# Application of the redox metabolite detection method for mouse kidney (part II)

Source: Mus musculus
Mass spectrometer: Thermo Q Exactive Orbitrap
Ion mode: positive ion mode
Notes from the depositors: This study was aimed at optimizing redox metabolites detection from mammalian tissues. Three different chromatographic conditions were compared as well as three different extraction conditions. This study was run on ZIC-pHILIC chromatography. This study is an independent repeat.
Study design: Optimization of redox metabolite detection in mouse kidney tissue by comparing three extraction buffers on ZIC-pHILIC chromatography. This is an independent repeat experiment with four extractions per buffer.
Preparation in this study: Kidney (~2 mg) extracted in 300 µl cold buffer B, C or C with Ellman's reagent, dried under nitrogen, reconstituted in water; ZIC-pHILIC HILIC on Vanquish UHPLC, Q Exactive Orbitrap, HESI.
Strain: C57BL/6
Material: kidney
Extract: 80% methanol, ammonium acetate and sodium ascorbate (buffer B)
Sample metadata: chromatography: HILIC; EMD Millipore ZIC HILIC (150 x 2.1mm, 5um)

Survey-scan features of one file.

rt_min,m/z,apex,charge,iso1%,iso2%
19.54,498.830,7.9e4,-,-,-
19.56,550.814,7.1e4,-,-,-
19.59,636.793,4.0e5,-,-,-
19.59,716.830,2.0e5,-,-,-
19.59,612.838,1.4e5,-,-,-
19.59,718.803,1.3e5,-,-,-
19.59,539.847,1.2e5,-,-,-
19.59,811.804,1.2e5,-,-,-
19.59,674.839,1.1e5,-,-,-
19.59,128.948,1.1e5,-,-,-
19.59,884.795,9.2e4,-,-,-
19.59,855.767,7.5e4,-,-,-
19.59,381.878,6.6e4,-,-,-
19.61,486.864,3.6e5,-,-,-
19.61,654.830,3.4e5,-,-,-
19.61,380.900,2.5e5,-,-,-
19.61,548.865,2.1e5,-,-,-
19.61,822.794,1.9e5,-,-,-
19.61,769.812,1.3e5,-,-,-
19.61,771.784,9.2e4,-,-,-
19.61,594.802,8.9e4,-,-,-
19.61,729.794,8.6e4,-,-,-
19.61,954.685,8.2e4,-,-,-
19.64,592.828,3.8e5,-,-,-
19.64,570.847,3.8e5,1,9,-
19.64,676.811,3.6e5,-,-,-
19.64,526.883,2.9e5,-,-,-
19.64,707.812,1.5e5,-,-,-
19.64,581.838,1.3e5,-,-,-
19.64,742.758,1.3e5,-,-,-
19.64,875.777,1.1e5,-,-,-
19.64,645.811,8.7e4,-,-,-
19.64,550.837,7.9e4,-,-,-
19.64,314.902,7.7e4,-,-,-
19.66,486.839,7.6e5,1,10,-
19.66,402.882,6.2e5,-,-,-
19.66,530.829,4.3e5,-,-,-
19.66,508.847,4.0e5,-,-,-
19.66,614.811,3.9e5,-,-,-
19.66,658.775,3.8e5,-,-,-
19.66,234.077,3.0e5,-,-,-
19.66,464.883,2.9e5,-,-,-
19.66,592.802,2.8e5,-,-,-
19.66,358.892,2.4e5,-,-,-
19.66,738.812,2.4e5,-,-,-
19.66,782.776,2.0e5,-,-,-
19.66,129.957,1.8e5,-,-,-
19.66,764.739,1.7e5,-,-,-
19.66,541.820,1.4e5,-,-,-
19.66,844.776,1.4e5,-,-,-
19.66,698.766,1.4e5,-,-,-
19.66,928.758,1.2e5,-,-,-
19.66,130.958,1.2e5,-,-,-
19.66,791.794,1.1e5,-,-,-
19.66,802.784,1.1e5,-,-,-
19.66,484.844,9.7e4,-,-,-
19.66,435.855,8.4e4,-,-,-
19.66,866.758,8.2e4,-,-,-
19.66,751.775,7.3e4,-,-,-
19.69,552.811,7.8e5,-,-,-
19.69,424.864,7.2e5,1,6,-
19.69,252.928,4.1e5,-,-,-
19.69,140.971,3.4e5,-,-,-
19.69,632.848,2.6e5,-,-,-
19.69,804.758,2.0e5,-,-,-
19.69,180.964,1.9e5,-,-,-
19.69,685.830,1.7e5,-,-,-
19.69,780.803,1.7e5,-,-,-
19.69,906.777,1.7e5,1,23,-
19.69,749.803,1.6e5,-,-,-
19.69,358.918,1.5e5,-,-,-
19.69,665.820,1.5e5,-,-,-
19.69,826.740,1.4e5,-,-,-
19.69,623.829,1.4e5,-,-,-
19.69,833.785,1.3e5,-,-,-
19.69,601.847,1.3e5,-,-,-
19.69,813.776,1.2e5,-,-,-
19.69,634.820,1.1e5,-,-,-
19.69,895.786,1.1e5,-,-,-
19.69,212.936,1.0e5,-,-,-
19.69,531.816,1.0e5,-,-,-
19.69,853.795,9.9e4,-,-,-
19.69,656.803,9.8e4,-,-,-
19.69,886.767,8.7e4,-,-,-
19.69,815.748,7.2e4,-,-,-
19.69,711.756,6.6e4,-,-,-
19.69,625.800,6.5e4,-,-,-
19.71,696.821,1.5e5,-,-,-
19.71,864.785,1.3e5,-,-,-
19.71,800.812,1.3e5,-,-,-
19.71,128.949,1.2e5,-,-,-
19.71,499.828,9.7e4,-,-,-
19.71,212.033,8.5e4,-,-,-
19.71,897.758,7.6e4,-,-,-
19.71,870.704,7.1e4,-,-,-
19.74,208.938,2.6e5,-,-,-
19.74,687.802,1.0e5,-,-,-
19.74,615.796,6.4e4,-,-,-
19.76,318.900,1.1e6,1,4,-
19.76,296.918,5.9e5,-,-,-
19.76,698.793,3.0e5,-,-,-
19.76,720.775,2.3e5,-,-,-
19.76,760.793,1.8e5,-,-,-
19.76,727.821,1.5e5,-,-,-
19.76,643.838,1.4e5,-,-,-
19.76,561.829,1.0e5,-,-,-
19.76,605.792,9.3e4,-,-,-
19.76,917.768,9.2e4,-,-,-
19.76,583.811,8.5e4,-,-,-
19.76,709.784,7.5e4,-,-,-
19.76,950.740,6.5e4,-,-,-
19.79,274.935,1.3e5,-,-,-
19.79,398.885,1.0e5,-,-,-
19.79,667.793,9.5e4,-,-,-
19.79,758.821,8.9e4,-,-,-
19.79,519.839,8.5e4,-,-,-
19.79,603.820,8.4e4,-,-,-
19.79,497.856,8.1e4,-,-,-
19.79,610.865,7.6e4,-,-,-
19.79,948.768,7.0e4,-,-,-
19.79,740.787,6.9e4,-,-,-
19.81,447.849,8.3e4,-,-,-
19.84,466.841,8.3e4,-,-,-
19.84,625.788,7.7e4,-,-,-
19.86,910.722,6.9e4,-,-,-
19.91,549.804,6.8e4,-,-,-
19.96,630.785,8.9e4,-,-,-
19.96,714.767,8.2e4,-,-,-
19.96,736.749,7.0e4,-,-,-
19.99,568.785,2.2e5,-,-,-
19.99,502.813,2.0e5,-,-,-
19.99,440.839,1.4e5,-,-,-
19.99,608.802,1.1e5,-,-,-
19.99,670.803,9.9e4,-,-,-
19.99,524.821,9.7e4,-,-,-
19.99,546.803,9.0e4,-,-,-
19.99,608.776,8.9e4,-,-,-
19.99,674.749,8.7e4,-,-,-
19.99,692.785,8.1e4,-,-,-
19.99,586.821,7.4e4,-,-,-
19.99,648.821,7.0e4,-,-,-
20.01,356.856,5.3e5,-,-,-
20.01,396.848,4.4e5,-,-,-
20.01,462.820,3.5e5,-,-,-
20.01,418.856,1.4e5,-,-,-
20.01,542.857,8.9e4,-,-,-
20.01,502.838,8.5e4,-,-,-
20.01,480.857,8.0e4,-,-,-
20.01,668.740,7.2e4,-,-,-
20.04,290.884,8.7e5,-,-,-
20.04,334.874,2.9e5,-,-,-
20.04,478.794,2.7e5,-,-,-
20.04,312.892,1.3e5,-,-,-
20.04,584.758,1.2e5,-,-,-
20.04,268.902,9.9e4,-,-,-
20.04,562.776,7.4e4,-,-,-
20.04,224.912,7.2e4,-,-,-
20.04,540.794,7.1e4,-,-,-
20.04,500.869,6.7e4,-,-,-
20.04,624.776,6.6e4,-,-,-
20.04,518.813,6.5e4,-,-,-
20.06,184.920,7.4e5,-,-,-
20.06,372.830,3.8e5,-,-,-
20.06,412.822,2.8e5,-,-,-
20.06,518.787,1.2e5,-,-,-
20.06,600.733,9.7e4,-,-,-
20.06,456.813,9.4e4,-,-,-
20.06,534.760,7.8e4,-,-,-
20.06,324.859,7.4e4,-,-,-
20.06,496.831,6.9e4,-,-,-
20.09,306.858,5.7e5,-,-,-
20.09,350.848,2.4e5,-,-,-
20.09,494.768,2.0e5,-,-,-
20.09,428.796,1.9e5,-,-,-
20.09,328.866,1.1e5,-,-,-
20.09,434.830,9.8e4,-,-,-
20.09,218.895,8.3e4,-,-,-
20.09,558.831,7.8e4,-,-,-
20.09,308.856,7.8e4,-,-,-
20.09,472.787,7.7e4,-,-,-
20.09,550.734,7.0e4,-,-,-
20.11,266.865,9.8e5,-,-,-
20.11,388.803,3.1e5,-,-,-
20.11,510.742,1.8e5,-,-,-
20.11,268.863,1.5e5,-,-,-
20.11,574.805,9.3e4,-,-,-
20.11,450.804,8.8e4,-,-,-
20.11,488.761,8.6e4,-,-,-
20.11,550.759,7.4e4,-,-,-
20.11,512.805,7.4e4,-,-,-
20.11,634.742,7.2e4,-,-,-
20.11,616.706,7.2e4,-,-,-
20.11,222.917,7.1e4,-,-,-
20.11,632.681,6.9e4,-,-,-
20.14,200.894,8.0e5,-,-,-
20.14,78.956,5.4e5,-,-,-
20.14,322.832,5.0e5,-,-,-
20.14,366.822,2.3e5,-,-,-
20.14,404.778,2.2e5,-,-,-
20.14,526.716,1.5e5,-,-,-
20.14,444.770,1.5e5,-,-,-
20.14,202.892,1.2e5,-,-,-
20.14,466.778,1.2e5,-,-,-
20.14,428.822,1.0e5,-,-,-
20.14,324.830,9.1e4,-,-,-
20.14,156.945,8.5e4,-,-,-
20.14,528.779,8.3e4,-,-,-
20.14,612.761,7.5e4,-,-,-
20.14,610.701,6.6e4,-,-,-
20.16,282.839,9.4e5,-,-,-
20.16,284.837,1.9e5,-,-,-
20.16,344.840,1.5e5,-,-,-
20.16,590.779,1.1e5,-,-,-
20.16,566.734,7.9e4,-,-,-
20.16,750.672,7.6e4,-,-,-
20.16,178.903,6.8e4,-,-,-
20.19,338.806,3.4e5,-,-,-
20.19,382.796,2.5e5,-,-,-
20.19,444.796,1.2e5,-,-,-
20.19,504.735,1.2e5,-,-,-
20.19,460.745,1.1e5,-,-,-
20.19,542.690,1.1e5,-,-,-
20.19,628.734,9.2e4,-,-,-
20.19,766.647,8.6e4,-,-,-
20.19,666.690,8.2e4,-,-,-
20.19,384.793,7.9e4,-,-,-
20.21,420.751,2.1e5,-,-,-
20.21,606.753,1.8e5,-,-,-
20.21,544.753,1.2e5,-,-,-
20.21,482.752,1.2e5,-,-,-
20.21,340.804,1.0e5,-,-,-
20.21,582.708,9.3e4,-,-,-
20.21,476.718,8.1e4,-,-,-
20.21,234.869,7.9e4,-,-,-
20.23,520.709,1.1e5,-,-,-
20.23,782.620,1.1e5,-,-,-
20.23,682.664,9.5e4,-,-,-
20.23,744.664,7.8e4,-,-,-
20.23,316.815,6.5e4,-,-,-
20.26,644.709,1.2e5,-,-,-
20.28,558.664,9.7e4,-,-,-
20.28,84.911,9.3e4,-,-,-
20.31,598.682,1.4e5,1,37,-
20.31,736.594,8.9e4,-,-,-
20.33,536.683,1.4e5,-,-,-
20.33,636.638,8.5e4,-,-,-
20.33,538.681,6.7e4,-,-,-
20.41,800.593,1.0e5,-,-,-
20.43,760.639,1.2e5,-,-,-
20.43,876.571,8.0e4,-,-,-
20.46,574.637,1.3e5,-,-,-
20.46,440.786,1.0e5,-,-,-
20.46,898.551,8.2e4,-,-,-
20.46,679.659,7.5e4,-,-,-
20.46,657.646,7.4e4,-,-,-
20.48,376.788,8.4e5,-,-,-
20.48,676.656,3.1e5,-,-,-
20.48,278.829,3.0e5,-,-,-
20.48,378.785,2.9e5,-,-,-
20.48,416.742,2.2e5,-,-,-
20.48,798.595,1.2e5,1,43,-
20.48,680.656,8.8e4,-,-,-
20.48,738.624,8.4e4,1,54,-
20.48,654.610,7.7e4,-,-,-
20.48,719.646,6.8e4,-,-,-
20.51,276.831,1.0e6,-,-,-
20.51,370.754,5.2e5,-,-,-
20.51,476.744,4.6e5,-,-,-
20.51,478.742,2.0e5,-,-,-
20.51,177.879,1.6e5,-,-,-
20.51,716.611,1.2e5,1,36,-
20.51,454.697,8.9e4,-,-,-
20.51,140.917,8.7e4,-,-,-
20.51,687.646,7.3e4,-,-,-
20.51,588.690,6.9e4,-,-,-
20.53,515.700,8.2e4,-,-,-
20.53,914.526,6.9e4,-,-,-
20.56,178.880,8.0e4,-,-,-
20.56,638.669,6.5e4,-,-,-
20.58,857.558,6.7e4,-,-,-
20.61,96.928,6.8e5,-,-,-
20.61,138.919,4.4e5,-,-,-
20.61,338.832,4.3e5,-,-,-
20.61,638.700,4.1e5,-,-,-
20.61,234.840,3.4e5,-,-,-
20.61,514.700,2.9e5,-,-,-
20.61,438.788,2.5e5,-,-,-
20.61,614.656,2.3e5,1,34,-
20.61,452.699,2.1e5,-,-,-
20.61,180.871,2.0e5,-,-,-
20.61,538.745,1.6e5,-,-,-
20.61,516.698,1.5e5,-,-,-
20.61,778.612,1.5e5,-,-,-
20.61,340.830,1.5e5,-,-,-
20.61,814.569,1.4e5,-,-,-
20.61,646.655,1.0e5,1,57,-
20.61,816.567,9.9e4,1,54,57
20.61,652.612,9.5e4,-,-,-
20.61,318.783,9.5e4,-,-,-
20.61,688.646,8.5e4,-,-,-
20.61,788.602,8.5e4,-,-,-
20.61,587.691,8.0e4,-,-,-
20.61,852.524,7.7e4,-,-,-
20.61,627.677,7.4e4,-,-,-
20.61,508.666,7.3e4,-,-,-
20.61,878.568,7.0e4,-,-,-
20.61,726.634,6.6e4,-,-,-
20.63,576.700,3.3e5,1,25,52
20.63,776.613,1.8e5,-,-,-
20.63,752.569,9.4e4,-,-,-
20.63,590.611,9.1e4,-,-,-
20.63,696.633,7.7e4,1,65,-
20.63,738.656,7.5e4,-,-,-
20.63,656.647,6.6e4,-,-,-
20.66,372.752,1.8e5,-,-,-
20.66,552.656,1.4e5,-,-,-
20.66,665.633,6.6e4,1,60,-
20.68,640.699,2.2e5,-,-,-
20.68,616.654,1.2e5,1,29,37
20.68,554.654,1.0e5,-,-,-
20.71,414.744,5.1e5,-,-,-
20.71,678.655,1.9e5,-,-,-
20.71,714.612,1.5e5,1,41,-
20.71,595.677,7.6e4,-,-,-
20.71,540.742,6.8e4,-,-,-
20.71,533.678,6.8e4,-,-,-
20.71,592.609,6.5e4,-,-,-
20.73,418.756,8.5e4,-,-,-
20.73,669.668,8.0e4,-,-,-
20.73,769.625,7.5e4,-,-,-
20.73,637.669,7.1e4,-,-,-
20.76,677.656,7.7e4,-,-,-
20.76,836.551,7.2e4,-,-,-
